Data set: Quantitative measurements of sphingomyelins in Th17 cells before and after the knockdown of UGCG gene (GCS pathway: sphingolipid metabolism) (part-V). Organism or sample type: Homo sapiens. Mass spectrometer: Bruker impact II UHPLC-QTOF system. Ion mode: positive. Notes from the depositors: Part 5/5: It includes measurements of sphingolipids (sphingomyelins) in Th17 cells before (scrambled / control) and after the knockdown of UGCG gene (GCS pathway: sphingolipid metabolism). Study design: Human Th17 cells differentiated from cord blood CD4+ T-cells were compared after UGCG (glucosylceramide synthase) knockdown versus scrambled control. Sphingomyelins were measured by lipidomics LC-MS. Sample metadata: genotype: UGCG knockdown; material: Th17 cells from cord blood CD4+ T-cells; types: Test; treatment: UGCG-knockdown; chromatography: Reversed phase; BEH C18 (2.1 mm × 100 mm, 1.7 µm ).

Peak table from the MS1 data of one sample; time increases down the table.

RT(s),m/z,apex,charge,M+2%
656,813.445,1.0e3,-,-
656,268.958,8.4e2,-,-
656,829.419,8.2e2,-,-
657,593.439,9.2e2,-,-
657,1111.697,7.8e2,1,-
657,432.278,1.3e3,-,-
659,586.223,7.8e2,-,-
659,449.861,7.4e2,-,-
660,896.402,1.7e3,-,-
660,453.195,9.2e2,-,-
662,380.335,1.2e3,-,-
663,269.964,8.0e2,-,-
664,245.901,7.9e2,-,-
664,267.966,7.4e2,-,-
666,828.416,1.3e3,-,-
666,483.379,8.6e2,-,-
667,611.155,8.3e2,-,-
669,596.221,8.3e2,-,-
671,447.344,8.2e2,-,-
671,498.899,7.4e2,-,-
674,323.986,7.4e2,-,-
675,308.953,8.3e2,-,-
675,748.581,7.7e2,-,-
676,306.036,1.2e3,-,-
677,611.191,1.0e3,-,-
677,288.218,9.5e2,-,-
677,371.314,8.7e2,-,-
678,279.091,2.1e3,-,-
679,686.436,7.4e2,-,-
680,222.891,3.8e3,-,-
680,528.408,1.0e3,-,-
681,280.161,7.6e2,-,-
681,293.016,8.9e2,-,-
682,572.434,9.5e2,-,-
682,499.313,7.8e2,-,-
682,704.512,7.4e2,-,-
684,660.485,9.4e2,-,-
685,1013.880,8.5e2,1,-
686,363.075,9.8e2,-,-
686,716.548,7.6e2,-,-
687,483.406,1.0e3,-,-
687,484.382,9.1e2,-,-
687,405.349,7.5e2,-,-
687,800.579,7.4e2,-,-
687,446.375,8.2e2,-,-
687,440.356,7.8e2,-,-
689,234.916,1.4e3,-,-
689,360.360,1.4e3,-,-
691,587.365,8.6e2,-,-
693,577.332,8.8e2,-,-
693,245.901,7.9e2,-,-
695,532.382,1.0e3,-,-
695,267.966,8.5e2,-,-
695,357.299,8.3e2,-,-
698,515.411,7.9e2,-,-
699,308.051,7.6e2,-,-
701,266.959,7.6e2,-,-
701,447.395,1.2e3,-,-
701,328.383,8.2e2,-,-
702,288.218,7.7e2,-,-
702,901.756,7.4e2,-,-
704,469.390,9.6e2,-,-
704,790.585,1.0e3,-,-
705,268.958,7.4e2,-,-
706,880.129,7.6e2,-,-
706,314.323,1.2e3,-,-
708,214.251,9.8e2,-,-
708,434.383,7.9e2,-,-
709,245.901,7.5e2,-,-
713,716.434,7.8e2,-,-
714,289.038,7.6e2,-,-
714,733.546,7.4e2,-,-
715,236.914,1.3e3,-,-
716,238.085,7.4e2,-,-
718,666.431,8.2e2,-,-
718,226.104,7.8e2,-,-
718,557.443,8.8e2,-,-
719,266.282,8.4e2,-,-
719,748.581,7.4e2,-,-
720,327.902,9.0e2,-,-
720,291.055,8.8e2,-,-
721,623.452,8.2e2,-,-
722,491.307,8.6e2,-,-
723,288.218,9.3e2,-,-
724,425.364,1.0e3,-,-
725,276.195,8.0e2,-,-
725,1041.908,7.4e2,-,-
726,776.573,8.6e2,-,-
728,397.308,8.0e2,-,-
728,280.161,8.3e2,-,-
730,333.280,9.3e2,-,-
730,563.441,8.3e2,-,-
730,371.238,8.0e2,-,-
730,413.305,7.6e2,-,-
730,357.346,7.5e2,-,-
731,537.391,7.9e2,-,-
733,736.572,8.4e2,-,-
737,852.797,8.2e2,-,-
742,228.055,1.3e3,-,-
743,325.319,7.6e2,-,-
